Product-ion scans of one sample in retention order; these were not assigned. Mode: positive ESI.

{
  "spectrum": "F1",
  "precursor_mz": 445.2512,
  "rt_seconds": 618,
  "peaks": [[90.9766,29.14],[158.9693,14.29],[195.9739,18.58],[226.9509,22.57],[263.9626,18.28],[331.9526,19.15],[399.2340,15.43],[443.0136,10.57],[443.2090,17.43],[443.3309,100.00]]
}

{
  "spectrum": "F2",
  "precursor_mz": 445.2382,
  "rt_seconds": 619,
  "peaks": [[184.9740,6.85],[193.9977,6.85],[263.9624,25.27],[341.1925,10.92],[371.1613,8.14],[389.1716,7.92],[399.2396,14.77],[443.2605,9.21],[443.3356,69.82],[445.2410,100.00]]
}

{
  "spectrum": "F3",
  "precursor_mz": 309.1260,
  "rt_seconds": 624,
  "peaks": [[139.0773,7.26],[172.9802,5.33],[175.0318,9.69],[213.9737,4.60],[240.9612,5.08],[261.1830,4.60],[282.1273,5.81],[307.1212,5.57],[307.1570,9.92],[309.1302,100.00]]
}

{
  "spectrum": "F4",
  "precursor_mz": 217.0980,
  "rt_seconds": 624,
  "peaks": [[80.9479,100.00],[82.9440,29.31],[83.9549,33.62],[87.9772,25.00],[90.9753,97.40],[131.8253,35.34],[148.9366,15.52],[161.0687,13.79]]
}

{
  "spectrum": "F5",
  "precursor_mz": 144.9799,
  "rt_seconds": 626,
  "peaks": [[121.9658,100.00],[123.9634,5.31],[131.9623,11.25],[144.9815,24.89]]
}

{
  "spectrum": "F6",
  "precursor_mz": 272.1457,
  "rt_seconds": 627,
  "peaks": [[83.0571,11.11],[123.1206,10.42],[144.0406,11.46],[148.0896,12.16],[172.9664,13.20],[203.1347,10.76],[207.0356,11.11],[230.1400,100.00],[231.1224,28.47],[270.2744,18.75]]
}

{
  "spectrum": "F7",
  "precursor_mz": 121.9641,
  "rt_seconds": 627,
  "peaks": [[82.0635,14.68],[107.0575,4.81],[121.9662,100.00]]
}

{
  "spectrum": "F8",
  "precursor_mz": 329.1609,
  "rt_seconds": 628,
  "peaks": [[90.9741,14.82],[158.9619,10.05],[165.0552,7.67],[190.0185,8.47],[207.1217,11.11],[254.1573,10.58],[260.0198,8.20],[283.1375,7.14],[327.1482,12.70],[329.1587,100.00]]
}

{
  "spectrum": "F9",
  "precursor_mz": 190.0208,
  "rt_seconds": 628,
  "peaks": [[87.9769,68.51],[104.0093,100.00],[120.9821,9.34],[122.0164,19.73],[134.0958,9.69],[145.0196,10.38],[146.0589,10.72],[148.0844,20.76],[172.0914,9.69],[175.1106,9.69]]
}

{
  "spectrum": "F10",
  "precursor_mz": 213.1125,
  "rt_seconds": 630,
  "peaks": [[80.9443,4.15],[120.0679,5.36],[133.0731,6.83],[133.9221,4.15],[152.0074,4.39],[153.0987,5.85],[163.1306,4.64],[185.0896,5.61],[195.0181,4.39],[213.1123,100.00]]
}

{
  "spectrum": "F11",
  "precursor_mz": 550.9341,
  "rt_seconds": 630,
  "peaks": [[144.9877,43.47],[196.9727,57.97],[233.0243,55.07],[298.3513,100.00],[340.0798,59.43],[341.2119,47.82],[383.7956,46.36],[507.0352,53.61],[511.0173,56.50],[549.3212,53.61]]
}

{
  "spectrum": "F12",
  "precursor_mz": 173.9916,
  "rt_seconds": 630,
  "peaks": [[131.0549,22.99],[135.0928,29.89],[140.0684,40.23],[173.9899,100.00]]
}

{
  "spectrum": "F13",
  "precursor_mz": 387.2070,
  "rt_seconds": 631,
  "peaks": [[87.9749,12.52],[152.0079,8.62],[255.1266,6.99],[341.1917,8.78],[371.2353,6.18],[385.1744,9.75],[385.2157,7.32],[385.2590,51.22],[385.2893,15.61],[387.2023,100.00]]
}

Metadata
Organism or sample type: Homo sapiens
Mass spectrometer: impact
Sample: method: C18 reverse phase, ESI positive, Maxis Impact HD; material: feces; clinical group: healthy; extract: ethanol-water (9:1); time: day 2
Title: Malawi Legume Study
Keywords: Stool, metabolomics
Accession: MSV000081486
